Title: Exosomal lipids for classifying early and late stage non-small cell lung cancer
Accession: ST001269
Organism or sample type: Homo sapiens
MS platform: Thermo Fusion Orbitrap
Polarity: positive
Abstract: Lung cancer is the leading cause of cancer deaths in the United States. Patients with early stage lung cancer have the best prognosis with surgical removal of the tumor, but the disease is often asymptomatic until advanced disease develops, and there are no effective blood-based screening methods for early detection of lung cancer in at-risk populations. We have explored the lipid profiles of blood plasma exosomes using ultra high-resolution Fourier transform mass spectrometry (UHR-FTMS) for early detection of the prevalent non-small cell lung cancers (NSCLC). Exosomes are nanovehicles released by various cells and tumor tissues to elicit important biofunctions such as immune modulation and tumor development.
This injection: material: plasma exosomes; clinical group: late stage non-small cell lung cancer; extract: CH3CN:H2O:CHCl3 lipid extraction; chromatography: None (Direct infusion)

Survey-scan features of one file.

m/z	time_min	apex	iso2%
850.786	4.47	3.6e5	-
340.394	4.56	2.7e6	3
284.331	4.56	9.1e5	-
312.362	4.56	5.5e5	-
310.347	4.56	3.5e5	-
256.300	4.56	1.6e5	-
570.458	4.56	1.5e5	-
326.342	4.56	8.4e4	-
712.551	4.56	8.3e4	-
304.300	4.56	7.6e4	-
500.379	4.56	7.1e4	-
384.420	4.56	7.1e4	-
512.416	4.56	6.7e4	-
814.688	4.56	6.4e4	-
524.863	4.56	5.1e4	-
537.169	4.56	5.0e4	-
406.953	4.74	5.2e4	-
430.914	4.83	3.6e5	-
498.901	4.83	3.2e5	-
566.889	4.83	3.0e5	-
634.876	4.83	2.2e5	-
514.875	4.83	1.9e5	-
702.864	4.83	1.7e5	-
582.863	4.83	1.7e5	-
650.850	4.83	1.3e5	-
718.837	4.83	1.0e5	-
641.149	4.83	8.8e4	-
770.851	4.83	8.7e4	-
556.860	4.83	7.9e4	-
624.847	4.83	6.9e4	-
573.161	4.83	6.9e4	-
420.885	4.83	6.8e4	-
786.825	4.83	6.1e4	-
695.574	4.83	5.8e4	-
488.872	4.83	5.8e4	-
286.952	4.83	5.8e4	-
436.413	5.01	8.3e4	-
623.453	5.01	6.6e4	-
480.837	5.01	5.3e4	-
285.334	5.10	1.7e5	-
614.484	5.10	1.0e5	-
658.510	5.10	9.6e4	-
526.431	5.10	9.3e4	-
214.253	5.10	7.9e4	-
482.405	5.10	7.7e4	-
556.442	5.10	7.5e4	-
899.746	5.10	6.6e4	-
311.350	5.10	6.0e4	-
611.184	5.10	5.7e4	-
759.221	5.10	4.0e4	-
369.428	5.19	4.2e6	-
230.248	5.19	6.5e5	-
258.279	5.19	4.0e5	-
494.566	5.19	2.1e5	-
396.456	5.19	1.9e5	-
200.237	5.19	1.8e5	-
523.601	5.19	1.7e5	-
366.409	5.19	1.4e5	-
332.331	5.19	1.1e5	-
313.366	5.19	1.1e5	-
569.433	5.19	7.3e4	-
731.606	5.19	6.3e4	-
600.468	5.19	5.9e4	-
327.078	5.19	5.5e4	-
606.370	5.19	5.2e4	-
813.620	5.19	5.0e4	-
860.667	5.19	4.7e4	-
242.284	5.19	4.3e4	-
272.258	5.28	5.3e5	-
850.786	5.28	3.8e5	-
300.290	5.28	3.2e5	-
591.430	5.28	7.0e4	-
644.494	5.28	6.8e4	-
702.536	5.28	6.4e4	-
378.296	5.28	6.3e4	-
333.283	5.28	6.1e4	-
326.378	5.28	5.9e4	-
400.415	5.28	5.7e4	-
818.723	5.28	5.4e4	-
408.381	5.28	5.4e4	-
344.316	5.28	5.4e4	-
841.668	5.28	4.3e4	-
1213.796	5.37	7.8e4	-
814.688	5.37	6.3e4	-
252.159	5.37	6.1e4	-
590.401	5.37	6.0e4	-
891.684	5.37	4.1e4	-
368.425	5.46	1.1e7	5
328.321	5.55	8.8e4	-
167.070	5.64	6.8e4	-
697.611	5.64	5.8e4	-
431.247	5.64	5.3e4	-
530.849	5.64	4.9e4	-
795.727	5.64	4.7e4	-
378.900	5.73	1.4e5	-
462.862	5.73	6.6e4	-
465.218	5.73	4.7e4	-
786.825	5.82	4.7e4	-
446.888	5.91	2.0e5	-
310.913	5.91	6.8e4	-
236.113	5.91	4.6e4	-
678.902	5.91	4.2e4	-
505.174	6.00	5.7e4	-
786.601	6.18	5.7e5	-
796.734	6.18	6.8e4	-
386.222	6.27	8.2e4	-
868.739	6.27	4.2e4	-
673.590	6.27	4.1e4	-
428.269	6.36	5.4e4	-
776.599	6.36	4.0e4	-
824.769	6.54	1.2e5	-
363.217	6.54	5.2e4	-
398.280	6.54	4.7e4	-
786.601	6.63	6.2e5	-
684.606	6.63	5.9e4	-
700.601	6.63	5.3e4	-
385.346	6.72	1.7e5	-
368.352	6.72	1.5e5	-
319.300	6.72	1.3e5	-
263.237	6.72	1.2e5	-
403.313	6.72	1.1e5	-
618.559	6.72	7.7e4	-
414.254	6.72	7.0e4	-
740.713	6.72	6.9e4	-
419.308	6.72	6.4e4	-
365.277	6.72	6.2e4	-
308.295	6.72	5.8e4	-
584.473	6.72	5.4e4	-
370.248	6.72	5.4e4	-
723.508	6.72	4.8e4	-
404.329	6.81	8.4e5	-
850.786	6.81	4.4e5	-
432.360	6.81	3.9e5	35
367.336	6.81	3.5e5	-
442.285	6.81	3.5e5	31
426.311	6.81	2.6e5	37
366.277	6.81	2.4e5	-
470.316	6.81	2.1e5	27
280.263	6.81	2.1e5	-
406.326	6.81	2.1e5	-
390.313	6.81	2.1e5	-
724.718	6.81	1.9e5	-
696.687	6.81	1.8e5	-
824.770	6.81	1.7e5	-
408.279	6.81	1.7e5	-
348.266	6.81	1.6e5	-
654.640	6.81	1.5e5	-
668.655	6.81	1.4e5	-
682.671	6.81	1.4e5	-
796.739	6.81	1.3e5	-
338.246	6.81	1.2e5	-
780.552	6.81	1.1e5	-
590.528	6.81	1.1e5	-
513.387	6.81	1.0e5	-
273.262	6.81	9.6e4	-
394.308	6.81	9.4e4	-
738.734	6.81	9.2e4	-
258.243	6.81	9.1e4	-
349.250	6.81	8.9e4	-
562.496	6.81	8.9e4	-
600.447	6.81	8.7e4	-
383.331	6.81	8.6e4	-
681.420	6.81	8.6e4	-
712.637	6.81	8.2e4	-
352.261	6.81	7.7e4	-
410.399	6.81	7.7e4	-
925.805	6.81	7.2e4	-
372.303	6.81	7.1e4	-
497.343	6.81	7.0e4	-
438.431	6.81	7.0e4	-
401.341	6.81	7.0e4	-
371.232	6.81	7.0e4	-
768.700	6.81	6.8e4	-
676.660	6.81	6.6e4	-
396.384	6.81	6.4e4	-
740.668	6.81	6.4e4	-
646.590	6.81	6.4e4	-
217.159	6.81	6.3e4	-
301.293	6.81	6.2e4	-
474.402	6.81	6.2e4	-
680.692	6.81	6.2e4	-
645.466	6.81	6.1e4	-
392.293	6.81	6.1e4	-
708.723	6.81	6.0e4	-
392.310	6.81	6.0e4	-
368.274	6.81	6.0e4	-
813.620	6.81	6.0e4	-
652.412	6.81	5.9e4	-
412.295	6.81	5.8e4	-
694.496	6.81	5.6e4	-
604.543	6.81	5.6e4	-
524.863	6.81	5.5e4	-
377.282	6.81	5.5e4	-
576.512	6.81	5.4e4	-
759.221	6.81	5.4e4	-
522.294	6.81	5.3e4	-
835.604	6.81	5.1e4	-
520.313	6.81	5.1e4	-
1213.417	6.90	1.3e5	-
640.624	6.90	8.5e4	-
